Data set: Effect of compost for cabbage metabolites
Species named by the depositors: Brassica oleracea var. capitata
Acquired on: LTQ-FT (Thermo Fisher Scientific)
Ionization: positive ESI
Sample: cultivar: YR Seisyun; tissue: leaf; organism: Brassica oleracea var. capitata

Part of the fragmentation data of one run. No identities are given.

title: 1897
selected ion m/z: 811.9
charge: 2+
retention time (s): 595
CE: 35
          m/z    norm. int.
        737.0          9999
        680.4          4326
        788.5          1694
        723.0          1340
       1165.5          1239
        666.3           787
        793.6           773
       1164.6           612
        738.0           562
       1166.5           548
       1222.6           541
        681.5           518
        802.2           506
       1066.5           465
        728.1           415
        666.9           325
        995.4           300
       1065.6           291
       1221.7           288
        794.5           258
       1223.6           256
       1067.5           228

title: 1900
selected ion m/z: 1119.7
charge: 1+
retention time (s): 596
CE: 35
          m/z    norm. int.
        877.7          9999
        761.1          5107

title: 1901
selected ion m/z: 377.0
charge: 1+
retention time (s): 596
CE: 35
          m/z    norm. int.
        309.0          9999
        308.1          3723

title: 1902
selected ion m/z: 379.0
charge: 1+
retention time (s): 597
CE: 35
          m/z    norm. int.
        311.0          9999
        310.0          3288

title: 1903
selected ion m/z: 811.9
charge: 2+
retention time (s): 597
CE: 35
          m/z    norm. int.
        736.8          9999
        680.3          4614
        737.5          4187
        788.6          2568
        681.0          1860
       1165.6          1701
        666.7          1227
        722.8          1024
        793.8          1019
        802.2           846
        723.7           813
       1164.5           729
       1166.6           630
       1066.5           601
       1222.6           571
        666.0           456
        728.3           438
       1065.6           410
       1221.6           371
        789.5           327
        995.5           309
       1223.6           270

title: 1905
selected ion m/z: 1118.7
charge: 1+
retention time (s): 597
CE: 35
          m/z    norm. int.
        501.0          9999
        682.5          6249

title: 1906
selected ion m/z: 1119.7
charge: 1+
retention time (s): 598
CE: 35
          m/z    norm. int.
        894.7          9999

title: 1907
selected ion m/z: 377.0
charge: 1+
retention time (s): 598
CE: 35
          m/z    norm. int.
        309.0          9999
        308.1          4082

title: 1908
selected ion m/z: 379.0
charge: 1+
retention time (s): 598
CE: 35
          m/z    norm. int.
        311.0          9999
        310.0          3813

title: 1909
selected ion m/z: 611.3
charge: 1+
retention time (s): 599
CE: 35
          m/z    norm. int.
        449.3          9999
        398.3          9525
        448.3          4306
        397.3          4226
        578.3          3230
        399.4          2270
        450.3          2225
        195.1          1468
        579.3          1373
        366.3          1274
        437.2          1249
        369.2          1178
        436.2           843
        236.2           756
        196.2           664
        368.2           637
        365.3           575
        593.3           496
        367.3           485
        592.2           439
        237.2           326
        435.2           313

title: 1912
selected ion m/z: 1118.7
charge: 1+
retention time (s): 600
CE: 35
          m/z    norm. int.
        761.6          9999
        663.3          5561
        749.9          3337

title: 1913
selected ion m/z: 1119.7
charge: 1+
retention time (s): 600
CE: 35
          m/z    norm. int.
        655.8          9999

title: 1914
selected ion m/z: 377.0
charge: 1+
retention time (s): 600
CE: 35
          m/z    norm. int.
        309.0          9999
        308.1          3911
        359.1           118

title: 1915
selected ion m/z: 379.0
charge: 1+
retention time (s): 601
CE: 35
          m/z    norm. int.
        311.0          9999
        310.0          3142

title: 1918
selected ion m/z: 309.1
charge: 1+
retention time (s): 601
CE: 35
          m/z    norm. int.
        180.0          9999
        179.1          9091
        234.0          2697
        162.0          2690
        163.1          2568
        291.1          1182
        233.1           909
        292.2           341
        145.1           310
        144.1           242
        273.1           206
        116.1           173
        246.2           132
        117.1           127
        281.1           110

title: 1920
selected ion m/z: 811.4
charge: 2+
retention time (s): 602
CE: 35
          m/z    norm. int.
        736.6          9999
        680.1          4780
        788.1          1781
       1164.6          1621
        737.4          1598
        722.6          1494
       1165.5           976
        666.6           852
       1065.5           831
        793.6           825
        681.0           787
        801.7           587
        665.8           571
       1221.6           518
        789.0           468
       1166.6           441
        994.4           440
        727.8           436
       1222.6           418
       1066.5           378
        308.3           228
        995.5           217

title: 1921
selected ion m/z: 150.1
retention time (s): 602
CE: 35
          m/z    norm. int.
        133.2          9999
        104.1          3010

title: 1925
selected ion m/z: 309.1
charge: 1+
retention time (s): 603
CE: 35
          m/z    norm. int.
        180.1          9999
        179.1          9242
        162.1          2863
        234.1          2442
        163.1          2328
        291.1          1218
        233.1           884
        144.1           335
        145.1           301
        292.1           233
        273.2           224
        246.2           224
        116.1           161
        117.2           114

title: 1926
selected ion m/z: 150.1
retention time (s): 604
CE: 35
          m/z    norm. int.
        133.1          9999
        104.1          3115

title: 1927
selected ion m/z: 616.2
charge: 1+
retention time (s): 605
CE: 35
          m/z    norm. int.
        309.3          9999
        598.5          4909
        527.7          4340
        308.5          3935
        558.7          2800
        344.4          2402
        450.0          1772
        540.8          1709
        449.0          1550
        485.0          1391
        436.0          1296
        286.3          1261
        566.3           895
        400.3           862
        461.1           859
        423.9           725
        372.2           693
        435.1           635
        599.4           499
        327.4           478
        252.7           253

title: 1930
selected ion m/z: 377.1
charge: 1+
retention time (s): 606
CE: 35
          m/z    norm. int.
        309.0          9999
        308.0          3464

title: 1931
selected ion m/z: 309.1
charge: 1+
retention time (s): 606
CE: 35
          m/z    norm. int.
        179.1          9999
        180.0          9369
        162.1          2484
        234.0          2470
        163.1          2285
        291.1           964
        233.1           905
        292.1           370
        144.0           276
        245.1           272
        246.0           247
        281.0           222
        290.3           221
        145.1           215
        273.1           202
        116.0           202
        117.0           140
        216.1           137

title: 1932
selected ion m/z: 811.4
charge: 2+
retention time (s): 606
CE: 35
          m/z    norm. int.
        737.0          9999
        736.3          7397
        680.6          4262
        679.8          4084
       1164.5          2707
        788.1          2275
        666.1          2108
        722.7          1882
       1165.5          1620
        793.2          1055
       1221.5           925
        794.1           901
       1065.5           889
        788.8           845
        801.8           812
       1222.6           701
        727.7           662
       1066.5           566
       1166.6           507
        995.4           419
        308.3           410
        994.6           355

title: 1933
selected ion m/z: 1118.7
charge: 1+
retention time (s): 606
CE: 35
          m/z    norm. int.
        569.6          9999

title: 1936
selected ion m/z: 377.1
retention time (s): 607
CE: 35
          m/z    norm. int.
        309.0          9999
        307.9          3193

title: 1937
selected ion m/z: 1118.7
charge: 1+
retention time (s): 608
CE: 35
          m/z    norm. int.
        682.5          9999

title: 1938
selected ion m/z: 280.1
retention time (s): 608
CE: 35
          m/z    norm. int.
        118.1          9999
        244.0          5200
        249.0          2191
        262.2          1578
        202.1          1373
        165.1          1318
        206.0          1233
        263.3          1016
        236.0           931
        265.1           919
        193.3           849
        245.3           834
        205.0           826
        180.2           704
        234.0           660
        238.1           635
        209.1           629
        264.4           565
        128.1           546
        150.3           452
        261.4           446
        149.0           399

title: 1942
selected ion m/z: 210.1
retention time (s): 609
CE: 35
          m/z    norm. int.
        192.9          9999
        175.1           570

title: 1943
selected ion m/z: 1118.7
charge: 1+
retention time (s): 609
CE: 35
          m/z    norm. int.
        668.5          9999
        761.5          5239
        486.6          1964

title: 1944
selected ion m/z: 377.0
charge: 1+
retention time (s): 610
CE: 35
          m/z    norm. int.
        309.0          9999
        308.0          2878

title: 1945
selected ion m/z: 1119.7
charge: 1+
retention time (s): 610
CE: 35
          m/z    norm. int.
        880.8          9999
       1069.1          6913

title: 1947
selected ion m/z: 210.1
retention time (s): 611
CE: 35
          m/z    norm. int.
        192.9          9999
        175.0           606

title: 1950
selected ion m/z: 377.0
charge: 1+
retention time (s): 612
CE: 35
          m/z    norm. int.
        309.0          9999
        308.0          3479

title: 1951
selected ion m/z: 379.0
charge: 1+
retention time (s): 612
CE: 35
          m/z    norm. int.
        311.0          9999
        310.0          3596

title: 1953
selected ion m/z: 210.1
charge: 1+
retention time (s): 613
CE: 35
          m/z    norm. int.
        192.9          9999
        174.9           563

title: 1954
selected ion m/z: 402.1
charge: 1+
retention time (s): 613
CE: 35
          m/z    norm. int.
        383.5          9999
        387.4          9252
        237.3          7060
        270.4          5566
        338.3          4880
        195.1          4875
        190.2          4130
        231.4          3625
        175.1          3562
        385.9          2815

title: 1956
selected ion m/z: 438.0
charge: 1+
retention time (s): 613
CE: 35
          m/z    norm. int.
        393.9          9999
        419.9           546
        348.0           147

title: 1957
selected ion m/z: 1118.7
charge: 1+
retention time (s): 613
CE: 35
          m/z    norm. int.
       1061.8          9999

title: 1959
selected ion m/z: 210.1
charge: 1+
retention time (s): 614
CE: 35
          m/z    norm. int.
        192.9          9999
        175.0           487

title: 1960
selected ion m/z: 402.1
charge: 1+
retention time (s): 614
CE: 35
          m/z    norm. int.
        383.7          9999
        295.9          4533
        286.3          1782
        240.2          1255
        217.6          1030
        135.2           935
        338.9           810
        369.5           555
        231.2           499
        268.1           446

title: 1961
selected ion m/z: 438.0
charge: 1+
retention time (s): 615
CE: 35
          m/z    norm. int.
        393.9          9999
        420.0           561
        348.0           120

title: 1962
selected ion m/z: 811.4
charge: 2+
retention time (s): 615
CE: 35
          m/z    norm. int.
        737.0          9999
        736.3          8749
        680.5          4326
        679.8          3481
        788.1          3073
       1164.6          2851
        722.6          2239
        666.1          2002
       1165.6          1894
        793.6          1169
       1065.5          1047
       1221.6          1037
        801.8           951
        994.4           748
       1222.6           732
        728.0           616
       1066.5           602
       1166.7           581
        308.3           579
        789.0           512
        792.8           423
        456.3           382

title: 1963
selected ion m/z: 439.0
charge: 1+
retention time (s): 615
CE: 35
          m/z    norm. int.
        420.9          9999
        395.1          1842
        403.0          1017
        333.0           825
        376.9           574
        305.0           353
        394.2           258
        315.0           214
        349.0           116
        359.0           114
        335.0           108
        270.9           106

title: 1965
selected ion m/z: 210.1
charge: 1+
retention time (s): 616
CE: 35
          m/z    norm. int.
        192.9          9999
        175.0           552

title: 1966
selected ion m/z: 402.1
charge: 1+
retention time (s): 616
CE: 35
          m/z    norm. int.
        384.3          9999
        345.4          8671
        330.1          8402
        316.0          6591
        374.7          6264
        401.8          4912
        232.2          4372
        385.3          3427
        304.3          3044
        295.8          1977
        386.8          1444
        208.9          1306

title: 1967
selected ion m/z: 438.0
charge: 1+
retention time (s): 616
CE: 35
          m/z    norm. int.
        393.9          9999
        419.9           586
        348.0           151

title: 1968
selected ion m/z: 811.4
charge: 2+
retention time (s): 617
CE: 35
          m/z    norm. int.
        736.6          9999
        680.1          4758
        737.5          2070
       1164.5          1693
        788.0          1631
        666.2          1401
       1165.6          1304
        681.1          1252
       1065.4           746
        793.2           716
        794.0           688
        723.2           635
        722.4           622
       1222.6           590
       1221.6           589
        801.7           574
        788.9           567
        994.4           537
       1166.6           464
       1066.5           449
        727.7           377
        995.5           258

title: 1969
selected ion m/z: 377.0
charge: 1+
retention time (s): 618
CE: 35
          m/z    norm. int.
        309.0          9999
        308.0          2863

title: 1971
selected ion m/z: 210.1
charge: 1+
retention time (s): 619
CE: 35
          m/z    norm. int.
        192.9          9999
        175.0           591

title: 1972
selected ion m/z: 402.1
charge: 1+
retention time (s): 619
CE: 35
          m/z    norm. int.
        384.1          9999
        375.5          5361
        320.3          3632
        291.2          3571
        271.0          3366
        386.8          3176
        245.2          1927
        383.4          1036

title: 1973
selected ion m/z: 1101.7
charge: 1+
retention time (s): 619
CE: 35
          m/z    norm. int.
        665.3          9999
        647.2          2898
       1083.6          2612
        485.3          1805
       1043.5          1658
        607.2          1127
        486.3           834
        891.4           815
        892.4           619
        970.6           474
        339.2           473
        988.5           379
        391.3           376
        745.4           373
        598.4           332
       1073.5           299
        372.3           276
        859.4           266
        514.2           231
        504.2           227
        536.2           208
        632.3           180

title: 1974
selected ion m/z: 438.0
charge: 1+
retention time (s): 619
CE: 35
          m/z    norm. int.
        394.0          9999
        420.0           621
        347.9           130

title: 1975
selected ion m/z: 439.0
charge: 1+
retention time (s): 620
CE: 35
          m/z    norm. int.
        420.9          9999
        394.8          2624
        402.8          1059
        332.9           785
        377.0           541
        305.1           456
        335.0           198
        315.1           162
        348.9           154
        271.0           111

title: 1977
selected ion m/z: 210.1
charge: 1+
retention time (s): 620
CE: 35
          m/z    norm. int.
        192.9          9999
        175.1           670

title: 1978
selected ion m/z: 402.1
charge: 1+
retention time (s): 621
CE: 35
          m/z    norm. int.
        370.2          9999
        340.5          6293
        327.3          5693
        312.2          4438
        341.4          3718
        195.1          3457
        383.9          1421
        374.0           882
        366.1           734
        385.9           694

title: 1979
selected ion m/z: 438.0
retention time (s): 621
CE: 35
          m/z    norm. int.
        394.0          9999
        419.8           593
        348.0           138

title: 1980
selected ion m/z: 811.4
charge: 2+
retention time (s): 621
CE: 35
          m/z    norm. int.
        736.6          9999
        680.1          4782
        737.5          1857
        788.1          1847
       1164.5          1432
        722.7          1400
       1165.6          1103
        666.5           867
        793.6           833
       1065.5           765
        665.8           679
        681.1           677
       1221.6           558
       1222.6           478
        788.9           460
       1066.5           430
        801.7           354
       1166.6           335
        727.7           322
        994.4           316
        723.5           256
        308.1           232

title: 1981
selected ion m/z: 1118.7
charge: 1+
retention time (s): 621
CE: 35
          m/z    norm. int.
        666.7          9999
        681.3          9862
        429.3          3950

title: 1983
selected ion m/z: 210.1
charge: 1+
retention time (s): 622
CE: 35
          m/z    norm. int.
        192.9          9999
        175.0           583

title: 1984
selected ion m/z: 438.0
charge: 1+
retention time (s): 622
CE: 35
          m/z    norm. int.
        393.9          9999
        419.8           931
        347.9           194
        332.0           120
